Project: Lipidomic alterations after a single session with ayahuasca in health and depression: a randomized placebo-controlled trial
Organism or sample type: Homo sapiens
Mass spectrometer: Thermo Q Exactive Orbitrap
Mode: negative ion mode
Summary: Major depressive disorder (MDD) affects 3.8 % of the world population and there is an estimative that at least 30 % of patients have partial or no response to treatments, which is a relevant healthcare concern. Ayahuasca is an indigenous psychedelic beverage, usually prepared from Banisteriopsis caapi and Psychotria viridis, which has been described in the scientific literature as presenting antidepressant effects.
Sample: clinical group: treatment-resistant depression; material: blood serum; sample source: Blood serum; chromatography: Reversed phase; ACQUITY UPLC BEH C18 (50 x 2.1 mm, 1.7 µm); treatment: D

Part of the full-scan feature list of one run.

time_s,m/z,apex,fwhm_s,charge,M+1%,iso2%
3,235.0823,8.3e4,7,-,-,-
4,289.0932,9.1e4,4,-,-,-
6,208.9439,2.9e5,7,-,-,-
6,115.0037,1.1e5,17,-,-,-
6,168.0301,9.4e4,14,-,-,-
6,333.1555,8.7e4,5,-,-,-
6,223.0285,1.0e5,6,-,-,-
6,655.1035,9.8e4,3,-,-,-
6,255.0874,9.2e4,6,-,-,-
6,375.1657,8.7e4,9,-,-,-
7,513.1647,2.2e5,14,-,-,-
7,252.9241,1.1e5,4,-,-,-
7,579.5354,1.0e5,4,-,-,-
7,360.9387,7.2e4,9,-,-,-
8,309.1735,8.0e4,11,-,-,-
8,218.9632,7.2e4,9,-,-,-
8,211.0130,6.6e4,5,-,-,-
8,208.9449,2.7e5,9,-,-,-
8,465.4309,1.3e5,4,-,-,-
8,339.3265,1.1e5,3,-,-,-
8,194.9278,8.4e4,7,-,-,-
9,330.8923,3.3e5,7,-,-,-
9,340.9305,3.1e5,5,-,-,-
9,216.9093,2.8e5,5,-,-,-
9,418.9076,2.5e5,4,-,-,-
9,174.9374,2.5e5,7,-,-,-
9,504.8570,1.6e5,14,-,-,-
9,262.9532,1.4e5,6,-,-,-
9,297.2797,1.1e5,7,-,-,-
9,591.1420,1.0e5,13,-,-,-
9,257.1394,1.0e5,7,-,-,-
9,549.0949,8.7e4,7,-,-,-
9,155.1077,8.6e4,41,-,-,-
9,271.9252,8.2e4,5,-,-,-
9,202.9967,7.1e4,11,-,-,-
9,424.9009,6.7e4,6,-,-,-
10,173.8288,9.9e4,11,-,-,-
10,403.1966,9.0e4,9,-,-,-
10,251.1481,8.1e4,9,-,-,-
10,111.0200,6.9e4,6,-,-,-
10,303.1449,6.6e4,6,-,-,-
11,163.0248,2.7e5,8,-,-,-
11,214.8327,2.1e5,20,-,-,-
11,252.9243,1.4e5,10,-,-,-
11,232.9125,1.2e5,9,-,-,-
11,379.0545,1.1e5,17,-,-,-
11,235.0458,1.1e5,8,-,-,-
11,389.1813,8.1e4,6,-,-,-
11,261.1342,6.7e4,7,-,-,-
11,171.8316,3.3e5,8,-,-,-
11,136.8631,2.9e5,14,-,-,-
11,191.0197,2.9e5,8,-,-,-
11,225.7959,1.1e5,11,-,-,-
11,294.1791,9.2e4,9,-,-,-
11,196.9761,8.6e4,6,-,-,-
11,312.8901,6.9e4,6,-,-,-
11,269.1395,6.6e4,10,-,-,-
12,334.8636,1.2e5,19,-,-,-
12,116.9345,8.7e4,19,-,-,-
12,401.2181,8.3e4,6,-,-,-
12,154.9187,8.0e4,9,-,-,-
13,412.8403,1.3e5,12,-,-,-
13,127.8973,1.2e5,29,-,-,-
13,208.8554,1.0e5,12,-,-,-
13,402.9951,8.4e4,9,-,-,-
13,118.0411,7.8e4,5,-,-,-
13,299.9560,6.7e4,9,-,-,-
13,213.1132,8.5e4,9,-,-,-
13,255.0878,6.8e4,4,-,-,-
14,212.8347,1.3e5,20,-,-,-
14,259.9160,6.9e4,5,-,-,-
14,374.9920,6.7e4,6,-,-,-
14,223.0282,6.7e4,5,-,-,-
15,136.8916,1.4e5,10,-,-,-
15,233.1028,6.7e4,5,-,-,-
16,116.9286,3.8e5,14,-,-,-
16,523.8404,9.8e4,17,-,-,-
16,273.8833,8.8e4,17,-,-,-
16,155.0050,7.8e4,4,-,-,-
16,259.1552,7.7e4,14,-,-,-
16,142.0120,6.7e4,4,-,-,-
16,286.8987,1.6e5,6,-,-,-
16,377.0038,8.9e4,9,-,-,-
17,195.9059,2.6e5,15,-,-,-
17,136.9358,1.6e5,29,-,-,-
17,573.8050,8.1e4,8,-,-,-
18,134.8946,3.5e5,11,-,-,-
18,446.8605,2.0e5,9,-,-,-
18,350.8724,1.3e5,15,-,-,-
18,275.9714,1.2e5,30,-,-,-
18,415.8705,1.1e5,20,-,-,-
18,250.9352,1.0e5,20,-,-,-
18,187.1339,9.4e4,30,-,-,-
18,375.1658,8.4e4,9,-,-,-
18,286.7829,7.1e4,11,-,-,-
18,410.8176,7.0e4,12,-,-,-
19,509.8120,3.5e5,24,-,-,-
19,358.9516,2.6e5,22,-,-,-
19,360.9483,1.4e5,20,-,-,-
19,388.8791,1.2e5,14,-,-,-
19,301.1293,9.1e4,24,-,-,-
19,431.9909,8.8e4,14,-,-,-
19,229.1443,8.1e4,16,-,-,-
19,339.2902,7.3e4,28,-,-,-
19,347.1709,6.6e4,7,-,-,-
19,272.8834,3.8e5,19,-,-,-
19,610.7894,1.7e5,13,-,-,-
19,276.9685,1.2e5,25,-,-,-
19,413.8237,1.1e5,24,-,-,-
19,316.8860,1.1e5,19,-,-,-
19,255.1237,9.3e4,10,-,-,-
19,283.1914,8.9e4,42,-,-,-
19,369.8822,8.5e4,7,-,-,-
19,317.1238,7.3e4,9,-,-,-
19,209.9387,7.3e4,4,-,-,-
20,490.8512,3.3e5,18,-,-,-
20,502.8334,2.0e5,17,-,-,-
20,333.1554,8.5e4,22,-,-,-
20,249.1495,7.8e4,35,-,-,-
20,403.1964,7.6e4,11,-,-,-
21,236.9531,3.2e5,23,-,-,-
21,350.8605,1.3e5,21,-,-,-
21,504.8304,1.2e5,16,-,-,-
21,147.9465,9.5e4,18,-,-,-
21,127.0765,8.6e4,9,-,-,-
21,426.8526,3.4e5,19,1,28,26
21,125.9000,2.3e5,14,-,-,-
21,425.8557,1.7e5,19,-,-,-
21,598.8208,1.6e5,20,-,-,-
21,600.8182,1.3e5,10,-,-,-
21,689.7122,1.1e5,17,-,-,-
21,241.1807,1.1e5,26,-,-,-
21,294.8958,1.0e5,20,-,-,-
21,225.1132,8.4e4,12,-,-,-
21,251.1482,6.9e4,4,-,-,-
22,353.8565,1.1e5,20,-,-,-
22,454.9810,1.0e5,19,-,-,-
22,285.2074,8.0e4,20,-,-,-
22,143.0349,8.0e4,19,-,-,-
23,511.8093,9.5e4,17,-,-,-
23,229.0717,8.8e4,6,-,-,-
23,314.8732,7.0e4,6,-,-,-
24,492.8483,1.9e5,15,-,-,-
24,172.9656,1.0e5,3,-,-,-
24,472.8421,9.2e4,14,-,-,-
24,237.9574,8.6e4,24,-,-,-
24,216.0086,7.4e4,5,-,-,-
24,387.2024,7.3e4,21,-,-,-
24,503.8328,6.6e4,8,-,-,-
24,406.9360,3.2e5,22,-,-,-
24,572.8053,2.5e5,29,1,38,-
24,519.2399,1.7e5,24,-,-,-
24,378.9405,1.0e5,20,-,-,-
24,297.9171,7.0e4,11,-,-,-
25,315.9351,1.4e5,16,-,-,-
25,503.0303,1.1e5,22,-,-,-
25,394.9034,8.9e4,19,-,-,-
25,396.8601,7.7e4,6,-,-,-
25,315.1809,6.7e4,5,-,-,-
26,510.8097,2.6e5,22,-,-,-
26,552.7662,1.6e5,20,-,-,-
26,394.8632,1.5e5,15,-,-,-
26,125.9000,1.5e5,12,-,-,-
26,568.8282,1.2e5,20,-,-,-
26,436.8583,1.1e5,23,-,-,-
26,491.8512,1.1e5,13,-,-,-
26,690.7102,1.0e5,14,-,-,-
26,592.8157,8.3e4,10,-,-,-
26,484.9132,7.9e4,18,-,-,-
26,163.0400,7.8e4,4,-,-,-
26,402.9952,7.5e4,13,-,-,-
26,353.9484,7.0e4,7,-,-,-
26,237.9503,2.5e5,23,-,-,-
26,478.9758,7.4e4,9,-,-,-
26,254.9492,7.3e4,18,-,-,-
26,389.1816,7.2e4,21,-,-,-
26,245.0666,7.2e4,5,-,-,-
27,688.7129,2.0e5,14,-,-,-
27,453.8722,1.0e5,12,-,-,-
27,240.0589,7.0e4,19,-,-,-
27,290.8834,6.8e4,15,-,-,-
28,550.7688,3.9e5,24,-,-,-
28,375.8939,2.4e5,20,-,-,-
28,550.8596,1.1e5,18,-,-,-
28,112.0016,1.0e5,18,-,-,-
28,632.7713,9.4e4,21,-,-,-
28,407.9359,9.3e4,15,-,-,-
28,175.9540,8.4e4,22,-,-,-
29,628.7463,3.8e5,24,1,53,-
29,625.8397,1.2e5,12,-,-,-
29,467.3121,1.2e5,12,-,-,-
29,296.9199,1.0e5,12,-,-,-
29,547.8627,3.1e5,12,1,34,30
29,230.9346,1.6e5,17,-,-,-
29,470.8280,9.9e4,28,-,-,-
29,567.2243,8.5e4,12,-,-,-
29,436.9287,8.4e4,6,-,-,-
29,203.0234,6.9e4,25,-,-,-
30,451.8750,3.1e5,14,1,48,-
30,376.9440,2.5e5,14,-,-,-
30,165.0407,7.7e4,23,-,-,-
31,435.8608,1.5e5,31,-,-,-
31,766.6902,1.0e5,20,-,-,-
32,433.9551,2.1e5,14,-,-,-
32,529.8522,1.2e5,12,-,-,-
32,611.7895,7.6e4,14,-,-,-
32,301.1656,7.5e4,15,-,-,-
32,356.9765,1.4e5,18,-,-,-
32,241.1444,8.7e4,70,-,-,-
32,183.0046,7.6e4,14,-,-,-
33,188.8975,3.5e5,14,-,-,-
33,190.8945,2.0e5,19,-,-,-
33,141.0110,1.0e5,9,-,-,-
33,310.9565,9.5e4,16,-,-,-
33,312.9064,7.7e4,4,-,-,-
33,172.9640,7.6e4,15,-,-,-
34,530.0488,8.2e4,7,-,-,-
34,131.0614,7.3e4,10,-,-,-
34,379.0550,7.1e4,14,-,-,-
34,197.1183,6.8e4,12,-,-,-
34,385.9704,2.3e5,16,1,32,-
34,116.9345,6.6e4,6,-,-,-
35,125.9001,1.9e5,15,-,-,-
35,512.8383,1.6e5,27,1,32,-
35,494.8278,1.5e5,31,-,-,-
36,546.2590,2.3e5,12,1,39,-
36,452.0721,1.5e5,18,-,-,-
36,357.9743,9.5e4,18,-,-,-
36,225.7960,8.7e4,19,-,-,-
36,470.2604,6.9e4,8,-,-,-
37,307.9931,3.8e5,18,-,-,-
37,130.9921,2.7e5,12,-,-,-
37,458.0100,1.5e5,15,-,-,-
37,489.2476,1.1e5,10,-,-,-
37,175.0975,8.8e4,11,-,-,-
37,300.9119,7.9e4,8,-,-,-
38,329.1605,8.7e4,108,-,-,-
38,240.9453,7.5e4,10,-,-,-
39,474.8539,1.8e5,12,-,-,-
39,654.8080,9.9e4,23,-,-,-
39,216.0086,7.0e4,11,-,-,-
40,314.8732,9.3e4,14,-,-,-
40,543.2839,7.4e4,7,-,-,-
40,205.9890,6.9e4,3,-,-,-
40,226.1448,6.6e4,7,-,-,-
40,224.0619,1.8e5,3,-,-,-
40,357.1917,7.8e4,18,-,-,-
41,141.0110,2.2e5,9,-,-,-
41,316.9253,1.2e5,23,-,-,-
41,418.9130,9.0e4,7,-,-,-
41,556.8567,7.2e4,6,-,-,-
42,148.9701,1.8e5,6,-,-,-
42,376.8913,9.7e4,21,-,-,-
42,172.9501,9.0e4,4,-,-,-
42,496.8900,9.0e4,5,-,-,-
42,122.0329,7.6e4,15,-,-,-
42,396.8765,7.2e4,10,-,-,-
43,332.8838,1.1e5,23,-,-,-
43,256.9580,1.0e5,10,-,-,-
43,534.8203,7.7e4,13,-,-,-
43,478.9339,6.5e4,6,-,-,-
44,519.2400,2.2e5,9,-,-,-
44,350.8499,1.3e5,7,-,-,-
44,372.8859,1.0e5,8,-,-,-
44,323.0208,9.2e4,4,-,-,-
44,271.8981,9.2e4,4,-,-,-
44,217.0715,8.7e4,6,-,-,-
44,163.0400,8.1e4,67,-,-,-
45,256.9193,4.2e5,4,-,-,-
45,130.9572,4.1e5,3,-,-,-
45,136.8632,3.2e5,4,-,-,-
45,169.8339,3.1e5,4,-,-,-
45,126.9051,3.0e5,4,-,-,-
45,204.9812,2.8e5,4,-,-,-
45,236.8561,2.8e5,3,-,-,-
45,167.8367,2.7e5,4,-,-,-
45,194.9058,2.6e5,4,-,-,-
45,140.9864,2.5e5,4,-,-,-
45,260.8733,2.3e5,4,-,-,-
45,269.9009,2.3e5,4,-,-,-
45,181.0003,2.3e5,4,-,-,-
45,430.9907,1.9e5,5,-,-,-
45,133.9917,1.9e5,4,-,-,-
45,192.9467,1.8e5,3,-,-,-
45,115.0037,1.7e5,5,-,-,-
45,171.8315,1.7e5,4,-,-,-
45,230.9165,1.4e5,6,-,-,-
45,141.0031,1.4e5,4,-,-,-
45,344.8701,1.4e5,3,-,-,-
45,243.0873,1.3e5,4,-,-,-
45,312.9195,1.1e5,7,-,-,-
45,357.0074,1.0e5,3,-,-,-
45,562.9962,8.9e4,4,-,-,-
45,432.9881,8.2e4,4,-,-,-
45,176.9006,3.9e5,4,-,-,-
45,234.8590,3.5e5,3,-,-,-
45,336.8934,3.4e5,4,-,-,-
45,165.0192,3.2e5,4,-,-,-
45,188.0353,3.2e5,4,-,-,-
45,165.0053,3.0e5,4,-,-,-
45,192.9585,2.9e5,4,-,-,-
45,425.0532,2.6e5,4,-,-,-
45,259.0283,2.1e5,4,-,-,-
45,207.0121,2.1e5,4,-,-,-
45,189.0405,2.0e5,4,-,-,-
45,292.8178,2.0e5,3,-,-,-
45,307.0822,1.9e5,3,-,-,-
45,294.8149,1.9e5,3,-,-,-
45,352.7735,1.9e5,3,-,-,-
45,258.9161,1.8e5,4,-,-,-
45,281.9734,1.8e5,4,-,-,-
45,216.9091,1.7e5,3,-,-,-
45,231.0873,1.7e5,5,-,-,-
45,251.9806,1.6e5,4,-,-,-
45,258.9037,1.6e5,5,-,-,-
45,266.8040,1.5e5,3,-,-,-
45,132.9544,1.5e5,3,-,-,-
45,427.0498,1.4e5,4,-,-,-
45,414.8707,1.4e5,4,-,-,-
45,255.0873,1.4e5,4,-,-,-
45,334.8632,1.4e5,4,-,-,-
45,178.8975,1.3e5,3,-,-,-
45,273.0980,1.1e5,4,-,-,-
45,141.0628,1.1e5,8,-,-,-
45,202.9968,9.5e4,6,-,-,-
45,194.9555,9.2e4,4,-,-,-
45,217.1080,8.5e4,44,-,-,-
45,331.1761,8.2e4,24,-,-,-
45,301.1293,7.9e4,9,-,-,-
45,199.0527,7.4e4,68,-,-,-
45,241.0719,7.1e4,19,-,-,-
46,118.9695,4.2e5,6,-,-,-
46,424.8561,3.2e5,6,-,-,-
46,412.8736,3.1e5,4,-,-,-
46,367.1582,3.0e5,4,-,-,-
46,182.0319,2.0e5,4,-,-,-
46,131.0350,2.0e5,6,-,-,-
46,368.8822,2.0e5,5,-,-,-
46,445.2081,1.3e5,4,-,-,-
46,239.0922,1.2e5,3,-,-,-
46,290.8835,1.2e5,7,-,-,-
46,198.9755,1.0e5,9,-,-,-
46,227.0924,9.6e4,39,-,-,-
46,274.8970,9.5e4,7,-,-,-
46,229.1079,9.3e4,15,-,-,-
46,255.1238,8.3e4,32,-,-,-
46,410.8171,7.5e4,7,-,-,-
46,219.0873,7.4e4,5,-,-,-
46,327.2538,6.7e4,21,-,-,-
47,508.8124,3.2e5,3,-,-,-
47,520.8435,2.9e5,4,-,-,-
47,140.9128,2.0e5,10,-,-,-
47,550.7687,2.0e5,3,-,-,-
47,117.0194,2.0e5,5,-,-,-
47,426.8528,1.9e5,5,-,-,-
47,628.7465,1.7e5,3,-,-,-
47,223.9846,1.7e5,6,-,-,-
47,360.9483,1.5e5,7,-,-,-
47,251.9985,1.2e5,5,-,-,-
47,362.9817,9.7e4,8,-,-,-
47,181.0506,9.5e4,4,-,-,-
48,141.0111,4.2e5,10,-,-,-
48,282.9481,3.1e5,9,-,-,-
48,128.0353,2.6e5,5,-,-,-
48,315.1449,2.6e5,5,-,-,-
48,369.1740,1.8e5,4,-,-,-
48,142.9098,1.3e5,7,-,-,-
48,137.0245,8.0e4,39,-,-,-
48,213.0127,1.4e5,3,-,-,-
48,131.0713,1.2e5,15,-,-,-
48,364.9510,1.0e5,7,-,-,-
48,117.0557,1.0e5,24,-,-,-
48,137.0356,8.1e4,4,-,-,-
48,267.1239,7.4e4,6,-,-,-
49,185.0818,3.0e5,9,-,-,-
49,144.0272,1.8e5,4,-,-,-
50,141.0610,2.4e5,4,-,-,-
50,125.0431,1.2e5,54,-,-,-
50,263.0125,1.0e5,11,-,-,-
50,147.9700,7.6e4,8,-,-,-
50,127.8973,7.2e4,19,-,-,-
50,150.9887,6.8e4,38,-,-,-
51,291.0076,2.0e5,31,-,-,-
51,297.0079,1.3e5,43,-,-,-
51,225.1126,7.2e4,21,-,-,-
51,300.0092,6.6e4,9,-,-,-
51,144.0277,2.2e5,27,-,-,-
51,146.9720,1.4e5,7,-,-,-
51,228.1602,1.3e5,4,-,-,-
51,176.9836,1.2e5,10,-,-,-
51,172.9656,9.3e4,5,-,-,-
51,229.1443,8.9e4,22,-,-,-
51,309.1711,8.4e4,6,-,-,-
51,305.0593,8.2e4,4,-,-,-
51,388.0294,7.5e4,30,-,-,-
51,163.0764,6.9e4,7,-,-,-
52,375.1786,3.2e5,4,-,-,-
52,269.1314,2.9e5,4,-,-,-
52,242.1762,2.6e5,6,-,-,-
52,140.9735,2.0e5,7,-,-,-
